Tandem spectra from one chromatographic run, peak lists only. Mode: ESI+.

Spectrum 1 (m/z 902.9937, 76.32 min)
(590.7425,9)
(591.7255,3)
(603.5570,11)
(646.8785,4)
(885.0950,29)
(886.0553,100)

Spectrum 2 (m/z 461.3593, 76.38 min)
(85.0934,39)
(99.0793,41)
(141.0950,71)
(149.0674,12)
(155.1190,57)
(289.1368,100)
(302.1479,6)
(303.1482,98)
(307.1701,40)
(321.1978,26)
(443.3971,9)
(444.3412,6)

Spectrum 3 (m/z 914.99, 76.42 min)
(590.7273,3)
(618.7471,4)
(646.7809,6)
(878.8541,6)
(879.9846,21)
(897.0005,56)
(897.9783,100)

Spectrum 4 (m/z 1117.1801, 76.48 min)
(630.7871,11)
(817.9519,10)
(973.1169,9)
(992.1469,10)
(1010.1844,24)
(1025.7939,10)
(1029.1779,20)
(1034.3446,20)
(1036.3010,13)
(1046.2607,17)
(1048.3226,22)
(1052.2281,28)
(1053.2411,12)
(1054.2094,39)
(1057.1844,14)
(1061.1068,18)
(1064.1404,52)
(1066.3284,18)
(1082.2098,47)
(1085.7310,15)
(1099.2831,100)
(1100.3364,30)

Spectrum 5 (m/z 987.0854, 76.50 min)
(454.3980,3)
(631.7001,7)
(659.6392,8)
(676.0204,3)
(687.7834,17)
(715.8848,4)
(889.1727,3)
(927.0727,5)
(931.0354,4)
(937.4989,3)
(944.9966,4)
(952.1682,11)
(959.3868,4)
(968.1300,11)
(969.2507,43)
(970.1113,100)

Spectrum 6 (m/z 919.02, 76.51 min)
(90.0051,55)
(151.9448,50)
(173.8013,53)
(184.0749,52)
(233.8295,42)
(247.2975,44)
(260.1830,42)
(270.0421,46)
(280.2963,50)
(301.2654,52)
(338.3769,100)
(346.2111,47)
(356.3872,93)
(638.5611,54)
(649.4701,54)
(666.2178,50)
(689.0994,48)
(703.8633,50)
(714.8670,53)
(717.6736,49)
(752.7047,52)
(872.9485,90)

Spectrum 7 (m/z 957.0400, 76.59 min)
(859.0021,4)
(922.0412,17)
(939.1492,26)
(940.0831,100)

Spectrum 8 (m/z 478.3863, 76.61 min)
(109.1022,4)
(168.1522,12)
(189.8641,11)
(220.2030,5)
(279.3422,6)
(282.3317,6)
(293.3272,4)
(308.7570,4)
(366.2124,6)
(386.2270,4)
(391.2823,5)
(398.4359,6)
(409.2473,4)
(418.2571,13)
(419.3245,20)
(420.2380,13)
(421.2764,8)
(433.4159,6)
(446.4390,7)
(460.4043,100)
(461.3079,39)
(462.1610,13)

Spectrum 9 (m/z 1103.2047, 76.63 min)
(1048.0406,3)
(1067.1548,15)
(1068.2170,9)
(1084.6217,15)
(1085.2496,100)
(1086.2345,4)

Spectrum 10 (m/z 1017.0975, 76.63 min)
(98.8769,16)
(201.1268,100)
(259.2053,25)
(454.9400,14)
(607.6464,15)
(699.5732,16)
(842.3859,15)

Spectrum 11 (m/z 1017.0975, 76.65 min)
(964.1309,3)
(999.0129,6)
(1000.1173,100)
(1017.0922,36)

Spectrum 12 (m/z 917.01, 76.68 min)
(591.6367,3)
(898.3472,4)
(899.1924,26)
(900.1047,100)

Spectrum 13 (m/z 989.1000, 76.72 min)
(338.3461,3)
(605.8986,3)
(661.7784,3)
(689.9335,6)
(715.8873,6)
(718.1036,4)
(892.3033,3)
(896.1722,4)
(926.6215,3)
(927.5541,4)
(929.3107,5)
(942.2285,4)
(971.3747,58)
(972.1688,100)

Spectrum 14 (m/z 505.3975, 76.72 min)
(124.8295,80)
(229.1240,77)
(238.0078,69)
(288.9615,83)
(301.9610,69)
(302.1169,71)
(430.4655,72)
(463.0672,100)

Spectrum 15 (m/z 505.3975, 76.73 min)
(137.1361,6)
(164.1781,4)
(198.0279,4)
(212.1729,5)
(273.3076,4)
(281.2567,6)
(310.3710,5)
(363.4252,6)
(365.4431,9)
(391.2957,7)
(405.2612,5)
(417.1125,5)
(445.3887,8)
(447.3934,5)
(448.5221,5)
(459.4748,6)
(465.9713,14)
(470.4454,9)
(487.7171,100)
(488.6885,16)
(489.4562,4)
(496.9828,8)

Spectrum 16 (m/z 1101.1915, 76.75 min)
(608.4239,7)
(633.4546,3)
(661.7855,4)
(715.7391,4)
(801.9738,4)
(1026.2992,6)
(1027.6425,3)
(1038.2928,4)
(1045.1353,7)
(1048.3424,27)
(1066.2394,96)
(1083.3005,54)
(1084.3041,100)
(1084.9659,4)

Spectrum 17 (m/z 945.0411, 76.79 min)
(926.5672,10)
(928.0116,100)

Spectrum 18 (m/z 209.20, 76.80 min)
(149.0143,100)
(166.9459,57)
(189.8088,3)
(191.0424,78)

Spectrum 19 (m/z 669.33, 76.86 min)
(277.3359,10)
(295.3149,81)
(339.9580,21)
(552.7151,29)
(579.9321,6)
(580.8038,7)
(613.8306,4)
(650.7437,9)
(652.2271,100)

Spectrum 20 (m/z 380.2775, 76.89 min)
(163.0830,5)
(169.0500,8)
(196.9984,5)
(226.1665,4)
(254.0977,4)
(255.3157,6)
(268.1511,16)
(270.2852,9)
(280.8154,14)
(296.2821,17)
(310.7304,9)
(311.3539,7)
(320.3782,6)
(321.2353,9)
(323.2607,5)
(324.3497,10)
(336.9414,10)
(352.2543,5)
(354.9033,5)
(361.4442,9)
(362.4121,100)
(363.3183,52)

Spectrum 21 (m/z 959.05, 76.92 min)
(646.8396,19)
(647.9443,12)
(924.0817,8)
(940.3287,5)
(941.3167,50)
(942.1928,100)

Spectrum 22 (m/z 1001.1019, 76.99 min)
(342.4146,5)
(536.8562,3)
(675.6348,3)
(859.1827,3)
(860.1885,3)
(887.8088,3)
(902.2291,4)
(903.1396,8)
(912.9617,3)
(916.9154,5)
(941.4858,6)
(945.0980,8)
(965.3885,11)
(966.1423,11)
(967.2283,4)
(969.3253,3)
(983.0498,61)
(984.0873,100)

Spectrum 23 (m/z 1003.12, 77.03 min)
(239.2921,5)
(300.3675,5)
(343.6505,8)
(483.4149,7)
(490.6798,7)
(562.7686,15)
(579.5074,6)
(596.6375,7)
(623.0674,5)
(647.8158,10)
(677.7618,9)
(687.7782,7)
(840.2919,6)
(874.2437,6)
(931.1551,8)
(947.5229,15)
(948.3668,9)
(957.2723,9)
(961.1076,7)
(965.9247,8)
(985.1536,88)
(986.2391,100)

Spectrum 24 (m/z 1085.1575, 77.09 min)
(1011.4535,5)
(1032.2347,14)
(1049.3281,7)
(1050.2275,100)
(1067.3082,15)
(1068.2646,39)

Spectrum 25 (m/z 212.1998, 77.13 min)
(57.9526,29)
(59.9735,4)
(107.0317,6)
(126.1418,18)
(136.1599,7)
(141.0386,100)
(168.1196,7)
(169.1558,16)
(171.1738,6)
(178.2287,3)
(180.1847,26)
(194.2422,92)

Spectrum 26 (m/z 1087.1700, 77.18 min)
(1034.1349,9)
(1052.1727,43)
(1070.1143,100)

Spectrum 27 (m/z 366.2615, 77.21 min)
(95.0999,4)
(207.2184,15)
(247.3007,4)
(254.2026,3)
(255.0945,5)
(279.3137,5)
(306.2487,8)
(307.2248,7)
(309.1595,100)
(310.0930,6)
(311.7915,4)
(321.2542,15)
(322.2793,8)
(323.2727,3)
(324.2943,4)
(331.0614,9)
(340.1511,48)
(348.2230,36)
(349.3878,17)
(357.3790,5)

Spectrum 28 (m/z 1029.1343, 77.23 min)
(370.2884,5)
(971.0183,3)
(994.1838,7)
(1010.1448,7)
(1011.1735,44)
(1012.1213,100)

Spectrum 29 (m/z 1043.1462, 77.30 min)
(622.8443,6)
(644.9035,4)
(661.4014,5)
(687.7311,18)
(704.8447,5)
(715.7170,5)
(720.9970,6)
(733.8935,5)
(752.1478,4)
(773.4100,6)
(801.5886,5)
(808.7921,5)
(871.1678,5)
(885.2177,4)
(970.0271,8)
(987.1212,4)
(990.1813,10)
(1007.3052,23)
(1008.3083,37)
(1013.2932,4)
(1025.1886,87)
(1026.3263,100)

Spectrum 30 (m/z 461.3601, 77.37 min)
(85.1133,49)
(99.1043,51)
(141.1317,74)
(149.0073,10)
(155.1209,71)
(289.1284,100)
(303.1332,92)
(307.1642,39)
(321.2338,35)
(401.1961,3)
(443.4458,6)
(444.2666,4)

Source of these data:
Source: Homo sapiens
Instrument: LTQ Orbitrap Velos
Study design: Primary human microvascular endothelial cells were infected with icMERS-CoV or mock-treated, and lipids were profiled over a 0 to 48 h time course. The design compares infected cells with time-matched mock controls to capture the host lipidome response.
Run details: time: 24 h; material: primary human microvascular endothelial cells; treatment: mock infection; extract: MPLEx chloroform phase (lipids); method: lipidomics, positive mode, HSS T3 column, LTQ Orbitrap Velos
Study: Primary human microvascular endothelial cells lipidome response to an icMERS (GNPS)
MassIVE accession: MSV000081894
